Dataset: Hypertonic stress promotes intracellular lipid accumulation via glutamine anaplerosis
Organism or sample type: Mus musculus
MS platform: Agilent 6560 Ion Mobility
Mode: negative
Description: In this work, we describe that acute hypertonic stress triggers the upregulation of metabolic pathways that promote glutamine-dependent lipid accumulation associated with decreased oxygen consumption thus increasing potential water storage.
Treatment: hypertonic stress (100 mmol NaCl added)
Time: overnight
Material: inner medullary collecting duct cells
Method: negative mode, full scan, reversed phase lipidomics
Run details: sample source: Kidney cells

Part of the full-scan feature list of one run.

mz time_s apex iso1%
327.002 1339 1.3e4 -
521.021 1339 1.1e4 -
219.004 1339 1.0e4 -
1089.068 1339 9.9e3 -
170.988 1339 8.7e3 -
315.006 1340 1.3e4 -
261.000 1340 9.8e3 -
224.998 1341 1.4e4 -
222.999 1341 1.0e4 -
202.995 1341 8.9e3 -
303.004 1342 1.4e4 -
244.996 1342 1.3e4 -
541.025 1342 1.3e4 -
1199.083 1344 7.5e3 -
305.005 1347 1.3e4 -
483.018 1348 1.5e4 -
431.016 1348 1.3e4 -
459.017 1348 1.2e4 -
218.995 1348 1.2e4 -
199.001 1348 8.4e3 -
232.997 1348 8.1e3 -
305.008 1349 1.2e4 -
266.999 1350 1.2e4 -
230.996 1351 1.1e4 -
214.995 1351 9.2e3 -
357.190 1351 9.0e3 -
207.005 1351 7.4e3 -
252.991 1352 8.9e3 -
233.004 1352 7.6e3 -
205.006 1352 7.5e3 -
204.991 1353 1.6e4 -
254.995 1353 1.2e4 -
287.000 1354 1.7e4 -
231.004 1354 9.9e3 -
369.033 1354 9.7e3 -
345.155 1354 8.4e3 -
413.013 1355 1.5e4 -
264.991 1355 1.1e4 -
220.985 1355 8.9e3 -
265.009 1355 8.8e3 -
